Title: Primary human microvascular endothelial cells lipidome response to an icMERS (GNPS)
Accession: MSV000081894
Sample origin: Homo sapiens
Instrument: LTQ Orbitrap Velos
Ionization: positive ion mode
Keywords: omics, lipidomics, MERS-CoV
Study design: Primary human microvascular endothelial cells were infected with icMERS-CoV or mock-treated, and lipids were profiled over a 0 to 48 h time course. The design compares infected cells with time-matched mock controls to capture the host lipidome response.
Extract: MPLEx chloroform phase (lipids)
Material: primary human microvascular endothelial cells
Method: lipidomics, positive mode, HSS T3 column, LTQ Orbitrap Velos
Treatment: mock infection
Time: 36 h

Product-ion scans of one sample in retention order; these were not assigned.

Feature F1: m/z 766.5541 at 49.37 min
749.7154:62 748.7410:21 707.6284:8 679.5552:100 647.5831:9 625.6056:77 581.6115:36 580.9445:9 579.6780:11 543.6465:6 392.3106:5 375.3923:6 372.4070:5 184.0949:6

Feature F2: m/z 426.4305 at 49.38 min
426.4312:12 408.4198:10 396.4197:100 384.3841:28 378.4091:11 366.3759:5 356.3872:3 338.3822:3 326.3788:3 324.3641:5 308.3312:6 116.1073:4 114.0910:6 97.1011:4

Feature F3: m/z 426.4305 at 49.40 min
409.4337:100 408.4732:38 407.7560:3 397.4059:2 396.4409:46 384.4042:22 370.3873:3 366.4238:30 325.3655:3 227.2335:4

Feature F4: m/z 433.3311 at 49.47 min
416.3012:7 415.4475:31 377.4048:6 363.2997:5 345.0466:9 307.2267:32 293.1327:32 289.1284:100 275.1659:93 167.1434:5 149.0587:38 141.1102:83 127.1460:79 99.1114:23

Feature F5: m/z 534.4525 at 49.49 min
517.5167:24 516.5839:100 499.4142:5 498.4825:12 490.5137:4 488.4841:6 479.3776:29 478.3560:8 476.5223:12 475.5560:6 447.2911:8 423.0087:5 408.3821:4 366.3769:3

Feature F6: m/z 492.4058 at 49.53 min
475.3733:5 474.4245:14 447.2804:100 437.1976:14 289.1423:3

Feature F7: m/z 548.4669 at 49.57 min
531.5482:20 530.5511:62 516.6159:4 512.5441:7 507.4708:8 502.5496:8 495.3650:13 493.3257:100 492.6511:7 490.5653:4 437.2185:6 363.4055:11 264.3291:6 227.2742:4

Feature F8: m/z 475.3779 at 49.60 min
457.4567:35 419.2173:100 335.2251:36 321.1939:51 317.2336:13 307.1495:63 303.1545:39 289.2311:32 155.0854:32 148.9915:16 141.0960:47 113.0972:16 99.0758:37 85.0805:30

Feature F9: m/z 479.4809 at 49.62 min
462.2973:19 461.4784:100 443.4782:49 423.2474:48 193.1584:55 179.1643:27 165.1201:34 151.0975:61 139.0957:23 137.0499:35 125.1211:45 123.1006:46 111.0994:36 109.0873:55

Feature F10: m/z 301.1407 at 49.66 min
284.2089:34 283.2093:91 259.2119:19 255.1942:37 244.9528:30 241.1409:26 240.2579:100 205.1562:24 203.1815:25 177.0720:17 175.1977:17 163.0768:13 147.1539:15 105.0638:14

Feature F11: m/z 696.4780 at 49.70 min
648.4258:26 640.3852:48 592.3654:37 584.3214:80 567.3228:42 536.2980:29 528.2596:55 511.2611:27 420.2374:37 419.2349:30 364.1761:70 363.1725:100 222.1579:26 221.1537:52

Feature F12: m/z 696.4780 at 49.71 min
679.4587:100 648.4887:18 640.4614:16 639.5613:3 633.4993:4 584.4132:2 476.3016:3 420.2296:2

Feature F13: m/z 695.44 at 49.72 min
695.4421:23 647.4235:15 639.3814:61 591.3611:24 583.3191:54 555.3240:12 535.2982:13 527.2568:24 475.2977:13 419.2350:66 363.1727:100 307.1095:8 221.1541:58 193.1588:10

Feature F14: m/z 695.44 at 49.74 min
677.5473:8 647.5154:100 639.4745:47 621.4332:7 611.4189:2 583.3961:5 565.3875:4 475.3246:16 419.2469:15 363.2708:7

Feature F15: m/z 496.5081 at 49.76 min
480.3502:2 479.4691:100 478.4928:53 461.6523:4 449.5345:2 441.2944:5 440.2807:28 437.3644:2 433.4168:3 422.3636:2 396.4322:3 384.2931:3 283.2368:9 268.2680:2

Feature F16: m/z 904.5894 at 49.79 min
887.9243:89 886.9317:100 869.7068:33 845.6589:33 844.7253:39 819.6287:28 817.7951:47 719.8533:50 605.6409:23 603.6266:26 577.7632:24 470.4241:33 457.5021:24 399.2889:27

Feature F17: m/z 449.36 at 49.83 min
433.1106:67 431.4251:85 391.4780:14 309.1959:42 308.2168:32 291.1882:92 290.2121:75 289.1989:49 150.0308:10 149.1114:12 143.1558:18 142.1757:73 141.1296:100 99.1322:28

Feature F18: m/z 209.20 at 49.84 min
191.0245:100 182.2370:7 181.0858:2 167.0525:57 151.1052:2 149.0042:90

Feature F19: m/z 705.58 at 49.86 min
687.7017:12 686.5420:5 186.0579:10 185.0264:24 184.0284:100

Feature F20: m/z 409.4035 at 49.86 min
391.3925:23 151.1485:33 149.1324:32 139.1122:24 137.1329:32 135.1172:32 125.1325:25 123.1170:93 121.1014:36 111.1169:65 109.1012:100 99.0803:27 97.1011:60 95.0855:73

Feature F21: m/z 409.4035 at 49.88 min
392.4169:9 391.4034:100 382.4550:5 373.3850:20 367.3683:6 353.3448:9 339.2664:6 311.3484:10 297.1781:11 283.1855:7 269.2270:8 255.2779:9 241.1569:6 227.2328:6

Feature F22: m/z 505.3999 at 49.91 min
496.9598:23 488.4481:16 487.3571:100 463.5200:7 460.4033:5 459.4118:6 449.4630:9 447.4368:16 359.3761:6 351.3969:6 307.2457:7 277.3467:8 265.3182:5 123.1178:6

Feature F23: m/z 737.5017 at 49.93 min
709.5531:7 666.7400:6 661.4421:16 605.3789:15 554.4915:12 549.3017:11 383.1216:7 374.8763:9 357.7762:7 323.7388:7 232.9238:6 185.0790:10 184.0736:100

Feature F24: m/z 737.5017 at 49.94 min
720.7070:14 719.6373:13 718.7073:7 707.7250:6 702.7911:6 694.7563:5 679.5889:100 678.6121:24 677.8400:5 661.5898:10 649.8937:6 552.5931:76 551.7367:8 184.0835:16

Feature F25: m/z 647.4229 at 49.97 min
647.4230:100 591.3610:26 535.2979:15 479.2353:3

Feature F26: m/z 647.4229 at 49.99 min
629.5363:3 592.3501:3 591.3757:100 536.2750:2 535.3230:14 479.2562:7 423.1843:2

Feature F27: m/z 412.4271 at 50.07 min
395.4021:21 394.4517:100 384.4729:3 376.4653:2 352.4175:7 313.2740:4 301.1553:12 282.3270:6 156.1626:2

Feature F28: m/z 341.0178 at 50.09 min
326.9243:6 326.0570:62 324.9521:100 323.3816:31 299.2790:7 296.1895:9 295.3444:5 285.2694:5 281.2973:8 267.1965:15 266.2271:8 249.2032:5 137.1799:8 112.1090:5

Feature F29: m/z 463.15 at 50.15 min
430.0913:38 360.0295:100 359.0292:31 351.3233:31 347.7927:11 342.0178:96 341.0198:30 278.1967:14 184.0732:25 150.0273:22 149.0457:31 149.0236:31 123.1167:20 119.8648:12

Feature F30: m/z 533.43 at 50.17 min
516.4926:6 515.5242:100 497.5631:15 491.5708:3 487.5353:3 477.3031:12 475.5487:21 473.3504:5 457.4577:3 449.5423:3 403.4255:4 391.3329:3 347.3107:4 123.1639:5
